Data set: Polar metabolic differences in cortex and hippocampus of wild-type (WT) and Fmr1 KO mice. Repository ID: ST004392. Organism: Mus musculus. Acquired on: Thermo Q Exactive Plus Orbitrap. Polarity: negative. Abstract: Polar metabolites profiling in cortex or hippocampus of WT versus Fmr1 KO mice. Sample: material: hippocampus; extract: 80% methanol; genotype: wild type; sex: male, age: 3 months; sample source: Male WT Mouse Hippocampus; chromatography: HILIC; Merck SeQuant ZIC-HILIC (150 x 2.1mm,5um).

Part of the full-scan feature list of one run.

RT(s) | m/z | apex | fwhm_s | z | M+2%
612 | 207.014 | 2.2e6 | 20 | 1 | -
613 | 78.958 | 7.2e6 | 10 | - | -
613 | 106.040 | 1.6e6 | 17 | 1 | -
613 | 107.035 | 8.0e5 | 9 | - | -
613 | 180.521 | 7.9e5 | 20 | 2 | -
613 | 115.002 | 7.5e5 | 11 | - | -
615 | 393.008 | 9.5e5 | 18 | - | -
615 | 362.051 | 2.3e7 | 19 | 1 | 2
618 | 93.033 | 1.2e6 | 6 | - | -
621 | 241.059 | 9.9e5 | 20 | - | -
621 | 130.032 | 8.5e5 | 19 | - | -
621 | 490.080 | 2.0e6 | 23 | - | -
621 | 535.085 | 1.3e6 | 24 | 2 | -
622 | 151.037 | 8.9e5 | 20 | 2 | -
623 | 93.033 | 1.3e6 | 6 | - | -
625 | 489.076 | 1.3e7 | 23 | - | -
625 | 370.978 | 2.1e6 | 20 | - | -
625 | 563.113 | 1.2e6 | 27 | - | -
628 | 78.958 | 4.8e6 | 13 | - | -
628 | 205.035 | 3.3e6 | 22 | 1 | -
628 | 275.089 | 8.6e5 | 15 | 1 | -
631 | 241.012 | 1.3e6 | 15 | 1 | -
634 | 89.023 | 6.8e6 | 6 | - | -
634 | 471.066 | 1.5e6 | 13 | 1 | 4
634 | 289.068 | 9.4e5 | 14 | 1 | -
634 | 271.057 | 7.3e5 | 16 | 1 | -
639 | 259.022 | 7.8e6 | 32 | 1 | -
640 | 353.004 | 2.0e6 | 17 | 1 | 3
645 | 128.034 | 1.4e6 | 12 | - | -
647 | 78.958 | 6.4e6 | 16 | - | -
648 | 244.952 | 6.6e5 | 17 | - | -
649 | 611.145 | 1.9e7 | 20 | 1 | 10
649 | 305.069 | 5.3e6 | 19 | 2 | -
649 | 166.974 | 5.2e6 | 22 | 1 | 6
651 | 334.958 | 1.3e6 | 16 | 1 | -
654 | 89.023 | 5.7e6 | 6 | - | -
654 | 588.075 | 7.9e5 | 19 | 1 | -
655 | 128.034 | 1.2e6 | 6 | - | -
657 | 89.023 | 6.9e6 | 6 | - | -
657 | 106.040 | 1.3e6 | 9 | - | -
658 | 261.073 | 6.8e5 | 18 | 1 | -
658 | 275.017 | 8.2e5 | 17 | - | -
660 | 96.968 | 3.1e6 | 62 | - | -
660 | 264.952 | 1.2e6 | 20 | - | -
660 | 128.034 | 1.1e6 | 7 | - | -
661 | 76.969 | 6.6e5 | 10 | - | -
662 | 442.017 | 1.3e7 | 17 | 1 | 3
664 | 338.989 | 3.2e6 | 22 | 1 | 3
667 | 106.040 | 1.4e6 | 20 | - | -
668 | 89.023 | 6.6e6 | 36 | - | -
668 | 129.018 | 1.1e6 | 26 | - | -
668 | 87.007 | 7.2e5 | 6 | - | -
670 | 173.008 | 1.6e6 | 16 | - | -
671 | 96.959 | 4.9e6 | 13 | - | -
671 | 138.970 | 1.3e6 | 25 | - | -
673 | 191.019 | 5.8e7 | 27 | 1 | 1
673 | 111.007 | 7.4e6 | 27 | 1 | -
678 | 94.979 | 2.4e6 | 26 | - | -
678 | 76.969 | 7.3e5 | 9 | - | -
679 | 368.999 | 7.3e5 | 23 | 1 | 3
680 | 230.529 | 2.4e6 | 19 | 1 | -
681 | 205.035 | 2.1e6 | 19 | - | -
681 | 462.067 | 3.6e6 | 19 | 1 | 3
681 | 604.070 | 2.4e6 | 17 | 1 | -
683 | 106.040 | 1.7e6 | 4 | - | -
683 | 107.035 | 7.9e5 | 4 | - | -
684 | 525.020 | 7.6e5 | 16 | 1 | -
701 | 128.034 | 1.0e6 | 32 | - | -
706 | 320.978 | 1.6e6 | 16 | 1 | 2
715 | 89.023 | 4.9e6 | 10 | - | -
717 | 521.984 | 3.3e6 | 19 | 1 | -
720 | 129.018 | 1.2e6 | 19 | - | -
721 | 579.027 | 2.3e6 | 17 | - | -
722 | 237.007 | 1.3e6 | 15 | 1 | 6
723 | 89.023 | 4.7e6 | 4 | - | -
723 | 128.034 | 8.8e5 | 4 | - | -
723 | 85.028 | 6.9e5 | 19 | - | -
725 | 106.040 | 2.0e6 | 7 | - | -
725 | 107.035 | 8.4e5 | 7 | - | -
726 | 89.023 | 5.4e6 | 7 | - | -
729 | 128.034 | 7.2e5 | 7 | - | -
735 | 128.034 | 7.8e5 | 9 | - | -
744 | 128.034 | 8.4e5 | 6 | - | -
745 | 106.040 | 9.9e5 | 6 | - | -
751 | 145.097 | 6.1e6 | 20 | 1 | -
751 | 174.040 | 1.3e6 | 75 | 1 | -
755 | 111.007 | 6.4e5 | 29 | - | -
755 | 302.052 | 1.2e7 | 19 | 1 | 2
755 | 240.051 | 3.6e6 | 19 | 1 | 1
755 | 321.066 | 2.0e6 | 19 | 1 | 3
757 | 106.040 | 1.6e6 | 12 | 1 | -
757 | 342.044 | 7.1e5 | 19 | 1 | 3
757 | 107.035 | 6.4e5 | 10 | - | -
758 | 110.023 | 1.2e6 | 20 | 1 | -
758 | 320.062 | 1.6e7 | 19 | - | -
760 | 128.034 | 1.0e6 | 28 | - | -
761 | 89.023 | 4.5e6 | 17 | - | -
765 | 78.958 | 8.1e5 | 13 | - | -
768 | 106.040 | 1.0e6 | 13 | - | -
771 | 89.023 | 4.8e6 | 17 | - | -
773 | 174.040 | 1.0e6 | 73 | - | -
775 | 78.958 | 7.7e5 | 14 | - | -
780 | 306.077 | 2.4e6 | 149 | 1 | 5
783 | 128.034 | 7.8e5 | 7 | - | -
783 | 76.969 | 7.6e5 | 138 | - | -
786 | 94.979 | 2.0e6 | 25 | - | -
786 | 78.958 | 7.2e5 | 10 | - | -
787 | 173.103 | 6.9e6 | 25 | 1 | -
787 | 131.081 | 2.5e6 | 25 | 1 | -
790 | 128.034 | 6.9e5 | 9 | - | -
793 | 107.035 | 6.9e5 | 7 | - | -
800 | 89.023 | 3.5e6 | 10 | - | -
802 | 94.979 | 2.0e6 | 13 | - | -
802 | 78.958 | 7.3e5 | 22 | - | -
802 | 128.034 | 6.9e5 | 15 | - | -
810 | 106.040 | 1.4e6 | 10 | 1 | -
813 | 89.023 | 3.6e6 | 12 | - | -
818 | 78.958 | 7.1e5 | 4 | - | -
823 | 96.968 | 9.0e5 | 28 | - | -
823 | 78.958 | 7.0e5 | 6 | - | -
832 | 76.969 | 7.0e5 | 25 | - | -
835 | 106.040 | 1.0e6 | 12 | - | -
835 | 78.958 | 6.4e5 | 34 | - | -
845 | 112.936 | 1.8e6 | 20 | - | -
853 | 96.968 | 7.6e5 | 12 | - | -
853 | 76.969 | 7.1e5 | 42 | - | -
860 | 94.979 | 2.0e6 | 93 | - | -
860 | 96.968 | 7.1e5 | 13 | - | -
861 | 89.023 | 4.0e6 | 37 | - | -
870 | 89.023 | 2.7e6 | 6 | - | -
882 | 106.040 | 1.2e6 | 6 | - | -
886 | 89.023 | 3.0e6 | 13 | - | -
895 | 106.040 | 1.4e6 | 12 | - | -
895 | 107.035 | 6.4e5 | 4 | - | -
905 | 89.023 | 3.2e6 | 19 | - | -
911 | 76.969 | 7.2e5 | 42 | - | -
914 | 106.040 | 1.2e6 | 7 | - | -
921 | 89.023 | 2.8e6 | 16 | - | -
921 | 106.040 | 1.5e6 | 9 | - | -
924 | 94.979 | 2.0e6 | 51 | - | -
937 | 89.023 | 2.8e6 | 12 | - | -
949 | 89.023 | 2.7e6 | 25 | - | -
955 | 106.040 | 1.7e6 | 22 | - | -
971 | 94.979 | 1.8e6 | 20 | - | -
971 | 106.040 | 1.1e6 | 4 | - | -
977 | 106.040 | 1.0e6 | 9 | - | -
